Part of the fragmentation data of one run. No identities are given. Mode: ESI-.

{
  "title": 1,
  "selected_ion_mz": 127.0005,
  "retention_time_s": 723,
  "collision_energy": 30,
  "data": [[56.087, 6], [58.944, 7], [59.013, 100]]
}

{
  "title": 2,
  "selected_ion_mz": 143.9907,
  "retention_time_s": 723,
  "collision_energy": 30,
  "data": [[61.987, 100], [88.119, 3], [104.871, 4]]
}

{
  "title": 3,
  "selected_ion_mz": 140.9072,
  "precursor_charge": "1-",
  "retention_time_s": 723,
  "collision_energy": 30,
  "data": [[53.818, 2], [59.013, 100], [60.427, 2], [70.585, 2], [109.049, 2]]
}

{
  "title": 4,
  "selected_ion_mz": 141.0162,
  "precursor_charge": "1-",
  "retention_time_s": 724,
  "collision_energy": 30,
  "data": [[51.042, 3], [53.070, 3], [59.013, 100], [65.004, 3], [111.099, 3]]
}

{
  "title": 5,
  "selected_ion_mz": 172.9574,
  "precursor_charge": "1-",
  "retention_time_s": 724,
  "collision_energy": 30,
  "data": [[76.969, 1], [154.822, 2], [154.947, 100], [155.946, 1], [172.957, 14]]
}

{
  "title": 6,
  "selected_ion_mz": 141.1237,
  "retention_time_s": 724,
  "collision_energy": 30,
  "data": [[52.471, 3], [59.013, 100], [72.142, 2], [83.714, 3], [102.326, 3], [115.074, 3], [123.283, 3]]
}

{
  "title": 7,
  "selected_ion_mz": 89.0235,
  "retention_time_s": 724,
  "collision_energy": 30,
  "data": [[71.013, 2], [87.008, 2], [89.023, 100]]
}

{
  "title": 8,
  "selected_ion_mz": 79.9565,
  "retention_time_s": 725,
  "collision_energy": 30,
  "data": [[79.909, 1], [79.956, 100], [80.002, 1]]
}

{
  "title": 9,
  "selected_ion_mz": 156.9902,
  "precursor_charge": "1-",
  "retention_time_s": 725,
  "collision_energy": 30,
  "data": [[58.983, 3], [59.013, 100], [59.041, 2]]
}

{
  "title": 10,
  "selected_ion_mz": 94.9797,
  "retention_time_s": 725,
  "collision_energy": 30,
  "data": [[76.925, 2], [76.969, 100], [77.012, 2], [94.980, 35]]
}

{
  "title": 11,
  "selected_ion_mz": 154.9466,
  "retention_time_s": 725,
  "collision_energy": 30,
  "data": [[58.983, 3], [59.013, 100], [59.041, 2], [136.936, 2], [154.947, 19]]
}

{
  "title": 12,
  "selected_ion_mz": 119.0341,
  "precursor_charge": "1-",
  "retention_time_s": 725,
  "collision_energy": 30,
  "data": [[65.087, 38], [80.000, 32], [88.976, 35], [94.029, 100]]
}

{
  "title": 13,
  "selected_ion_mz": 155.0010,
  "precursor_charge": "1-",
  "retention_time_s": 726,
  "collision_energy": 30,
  "data": [[59.013, 100], [136.936, 2]]
}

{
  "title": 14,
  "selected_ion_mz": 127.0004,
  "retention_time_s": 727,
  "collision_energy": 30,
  "data": [[51.904, 10], [59.013, 100], [72.931, 8], [76.974, 8]]
}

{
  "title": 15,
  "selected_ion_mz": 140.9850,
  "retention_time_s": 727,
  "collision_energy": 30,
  "data": [[53.931, 3], [59.013, 100], [91.976, 2], [99.959, 2]]
}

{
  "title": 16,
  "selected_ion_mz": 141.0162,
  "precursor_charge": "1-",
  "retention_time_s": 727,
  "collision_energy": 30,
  "data": [[58.758, 3], [59.013, 100], [71.286, 4], [74.523, 4]]
}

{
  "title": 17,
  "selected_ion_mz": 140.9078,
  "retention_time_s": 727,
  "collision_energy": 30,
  "data": [[59.013, 100], [59.626, 2], [70.592, 2], [71.859, 2], [82.553, 2], [84.821, 2], [87.419, 2], [88.475, 2], [92.675, 2], [95.695, 2], [100.758, 2], [105.129, 2]]
}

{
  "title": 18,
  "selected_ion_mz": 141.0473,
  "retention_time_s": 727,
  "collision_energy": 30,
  "data": [[58.983, 1], [59.013, 100]]
}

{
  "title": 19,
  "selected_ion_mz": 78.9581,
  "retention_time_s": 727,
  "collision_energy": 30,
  "data": [[78.913, 1], [78.918, 1], [78.958, 100]]
}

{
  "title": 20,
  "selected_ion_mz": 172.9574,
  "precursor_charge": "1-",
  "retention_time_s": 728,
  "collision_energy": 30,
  "data": [[76.969, 1], [154.822, 1], [154.947, 100], [155.946, 1], [172.957, 14]]
}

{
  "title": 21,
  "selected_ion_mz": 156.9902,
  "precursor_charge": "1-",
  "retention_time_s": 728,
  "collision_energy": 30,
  "data": [[58.984, 2], [59.013, 100]]
}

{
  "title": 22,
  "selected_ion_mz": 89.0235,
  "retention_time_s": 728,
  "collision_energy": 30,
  "data": [[71.013, 3], [80.064, 1], [82.050, 1], [87.008, 2], [89.023, 100]]
}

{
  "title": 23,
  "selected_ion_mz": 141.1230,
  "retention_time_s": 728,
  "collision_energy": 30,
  "data": [[59.013, 100], [65.273, 3], [72.931, 2], [77.510, 3], [81.330, 2], [85.744, 2], [92.608, 3], [95.213, 2], [120.862, 3]]
}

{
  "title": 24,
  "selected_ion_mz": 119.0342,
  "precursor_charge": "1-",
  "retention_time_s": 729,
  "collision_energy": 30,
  "data": [[54.819, 36], [58.239, 40], [76.517, 44], [94.029, 100], [94.032, 45], [94.198, 40], [107.280, 46]]
}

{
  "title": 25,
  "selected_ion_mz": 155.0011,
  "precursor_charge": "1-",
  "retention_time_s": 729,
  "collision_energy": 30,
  "data": [[58.983, 2], [59.013, 100], [136.936, 2]]
}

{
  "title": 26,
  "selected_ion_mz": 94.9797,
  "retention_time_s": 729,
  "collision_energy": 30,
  "data": [[76.925, 1], [76.969, 100], [94.980, 35]]
}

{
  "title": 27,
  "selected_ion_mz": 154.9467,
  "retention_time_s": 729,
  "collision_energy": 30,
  "data": [[59.013, 100], [136.936, 1], [154.947, 18]]
}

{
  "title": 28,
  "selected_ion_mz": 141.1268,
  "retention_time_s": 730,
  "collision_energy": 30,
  "data": [[59.013, 100], [78.555, 3], [95.772, 3], [103.263, 3], [107.866, 3], [121.513, 3]]
}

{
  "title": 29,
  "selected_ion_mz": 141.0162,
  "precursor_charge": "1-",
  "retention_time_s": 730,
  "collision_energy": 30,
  "data": [[50.967, 4], [54.258, 3], [55.692, 3], [59.013, 100], [60.144, 4], [61.177, 4], [71.444, 3], [72.001, 4], [75.215, 3], [98.729, 3], [104.227, 3], [107.286, 4]]
}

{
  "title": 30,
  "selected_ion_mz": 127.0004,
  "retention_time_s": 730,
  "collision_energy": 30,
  "data": [[52.895, 11], [59.013, 100], [59.997, 10], [113.962, 10]]
}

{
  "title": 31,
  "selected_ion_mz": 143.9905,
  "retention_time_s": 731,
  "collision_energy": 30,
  "data": [[61.987, 100], [125.118, 5], [134.835, 6]]
}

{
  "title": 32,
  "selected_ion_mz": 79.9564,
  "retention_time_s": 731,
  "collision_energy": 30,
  "data": [[79.910, 2], [79.956, 100], [80.001, 1], [80.004, 1]]
}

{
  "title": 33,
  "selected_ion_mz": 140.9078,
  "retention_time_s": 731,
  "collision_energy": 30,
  "data": [[55.574, 3], [59.013, 100], [59.522, 2], [66.628, 3], [78.966, 3], [138.365, 2]]
}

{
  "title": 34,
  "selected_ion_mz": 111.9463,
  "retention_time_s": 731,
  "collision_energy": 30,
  "data": [[79.956, 100], [110.035, 2], [111.946, 4]]
}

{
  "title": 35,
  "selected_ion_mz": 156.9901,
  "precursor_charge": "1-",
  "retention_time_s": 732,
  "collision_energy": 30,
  "data": [[58.983, 2], [59.013, 100], [59.042, 1]]
}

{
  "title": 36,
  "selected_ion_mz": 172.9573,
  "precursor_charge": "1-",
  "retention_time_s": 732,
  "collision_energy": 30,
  "data": [[76.969, 1], [154.947, 100], [172.957, 14]]
}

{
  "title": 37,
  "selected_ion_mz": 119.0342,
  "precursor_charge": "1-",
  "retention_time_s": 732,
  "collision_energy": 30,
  "data": [[55.485, 75], [61.430, 76], [61.436, 66], [61.987, 89], [71.566, 75], [76.021, 76], [86.415, 100], [95.688, 100], [97.290, 74], [107.054, 71], [109.327, 72]]
}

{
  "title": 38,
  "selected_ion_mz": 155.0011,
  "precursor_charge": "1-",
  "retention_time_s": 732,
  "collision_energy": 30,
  "data": [[58.983, 1], [59.013, 100], [136.936, 2]]
}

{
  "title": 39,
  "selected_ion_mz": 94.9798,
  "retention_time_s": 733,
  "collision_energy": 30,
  "data": [[76.925, 2], [76.969, 100], [94.980, 33]]
}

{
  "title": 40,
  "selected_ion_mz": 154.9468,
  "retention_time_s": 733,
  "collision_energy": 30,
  "data": [[59.013, 100], [136.936, 2], [154.947, 21]]
}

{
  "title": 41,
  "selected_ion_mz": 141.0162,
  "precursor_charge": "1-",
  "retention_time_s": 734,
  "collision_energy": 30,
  "data": [[59.013, 100], [69.955, 4], [90.125, 3], [104.998, 4], [113.988, 4]]
}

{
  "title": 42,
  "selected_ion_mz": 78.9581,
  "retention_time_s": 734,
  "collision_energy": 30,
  "data": [[78.913, 1], [78.918, 1], [78.958, 100], [79.002, 1], [79.005, 1]]
}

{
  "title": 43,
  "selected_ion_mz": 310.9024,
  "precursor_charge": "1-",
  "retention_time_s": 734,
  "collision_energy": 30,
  "data": [[78.958, 3], [232.925, 4], [274.881, 100], [292.892, 56]]
}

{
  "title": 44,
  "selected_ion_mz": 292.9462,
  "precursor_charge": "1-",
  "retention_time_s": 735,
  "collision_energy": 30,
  "data": [[176.929, 1], [194.940, 2], [232.925, 29], [274.881, 100]]
}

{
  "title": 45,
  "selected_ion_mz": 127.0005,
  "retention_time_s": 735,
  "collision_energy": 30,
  "data": [[59.013, 100], [121.116, 19]]
}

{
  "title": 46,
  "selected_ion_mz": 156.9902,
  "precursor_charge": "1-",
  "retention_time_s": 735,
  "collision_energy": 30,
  "data": [[58.983, 2], [59.013, 100], [59.041, 1]]
}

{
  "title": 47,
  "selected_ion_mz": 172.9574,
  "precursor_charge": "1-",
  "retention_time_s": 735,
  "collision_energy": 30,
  "data": [[76.969, 1], [154.947, 100], [155.946, 1], [172.957, 13]]
}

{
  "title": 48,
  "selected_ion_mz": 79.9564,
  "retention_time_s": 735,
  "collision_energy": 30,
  "data": [[79.910, 1], [79.956, 100], [80.001, 1]]
}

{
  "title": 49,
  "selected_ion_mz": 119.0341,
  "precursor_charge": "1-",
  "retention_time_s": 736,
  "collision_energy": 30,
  "data": [[54.498, 91], [59.049, 97], [59.619, 80], [61.987, 81], [94.029, 100], [113.571, 85]]
}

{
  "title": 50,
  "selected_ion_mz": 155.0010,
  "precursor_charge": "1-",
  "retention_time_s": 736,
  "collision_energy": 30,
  "data": [[58.983, 1], [59.013, 100], [136.936, 4]]
}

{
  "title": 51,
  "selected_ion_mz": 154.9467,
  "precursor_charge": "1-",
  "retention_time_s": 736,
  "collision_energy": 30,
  "data": [[58.984, 1], [59.013, 100], [136.936, 4], [154.947, 37]]
}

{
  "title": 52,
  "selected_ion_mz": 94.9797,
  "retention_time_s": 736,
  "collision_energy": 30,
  "data": [[76.969, 100], [94.980, 29]]
}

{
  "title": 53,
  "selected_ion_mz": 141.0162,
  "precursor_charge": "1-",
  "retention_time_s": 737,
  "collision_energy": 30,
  "data": [[52.242, 3], [55.647, 3], [58.886, 3], [59.013, 100], [62.847, 3], [65.784, 3], [68.574, 3], [69.490, 3], [73.454, 3], [88.049, 3], [106.323, 3], [120.344, 3]]
}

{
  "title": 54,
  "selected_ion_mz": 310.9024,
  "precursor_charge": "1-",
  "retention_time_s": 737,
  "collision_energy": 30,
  "data": [[232.925, 4], [274.881, 100], [292.892, 61]]
}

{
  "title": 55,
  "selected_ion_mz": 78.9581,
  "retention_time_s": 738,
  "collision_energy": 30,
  "data": [[78.913, 1], [78.918, 1], [78.958, 100]]
}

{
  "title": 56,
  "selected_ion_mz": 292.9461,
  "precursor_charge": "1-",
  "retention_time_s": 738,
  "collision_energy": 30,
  "data": [[232.925, 25], [274.881, 100]]
}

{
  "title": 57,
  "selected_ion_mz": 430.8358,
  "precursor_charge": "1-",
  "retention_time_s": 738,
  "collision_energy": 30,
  "data": [[314.874, 8], [332.884, 1], [394.840, 1], [412.825, 100]]
}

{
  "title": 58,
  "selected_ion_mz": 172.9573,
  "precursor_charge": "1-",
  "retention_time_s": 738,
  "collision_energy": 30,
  "data": [[76.969, 1], [154.947, 100], [172.957, 14]]
}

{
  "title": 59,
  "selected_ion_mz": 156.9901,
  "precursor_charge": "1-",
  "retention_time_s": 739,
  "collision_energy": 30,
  "data": [[58.983, 1], [59.013, 100]]
}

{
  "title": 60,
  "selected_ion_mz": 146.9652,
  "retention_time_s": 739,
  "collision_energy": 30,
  "data": [[55.095, 2], [61.987, 100], [66.305, 2], [74.232, 2], [74.905, 2], [76.529, 2], [91.159, 2], [98.581, 2], [103.767, 2], [146.965, 2]]
}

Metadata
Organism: Mus musculus
Mass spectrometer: Thermo Q Exactive HF-X Orbitrap
Study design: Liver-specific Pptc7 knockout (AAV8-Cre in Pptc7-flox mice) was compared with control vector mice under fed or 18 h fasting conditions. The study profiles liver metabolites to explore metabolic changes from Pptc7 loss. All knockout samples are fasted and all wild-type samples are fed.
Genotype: hepatic Pptc7 knockout
Material: Liver
Method: HILIC negative mode
Extract: acetonitrile/methanol/water 4/4/2
Treatment: fasting 18 h
Data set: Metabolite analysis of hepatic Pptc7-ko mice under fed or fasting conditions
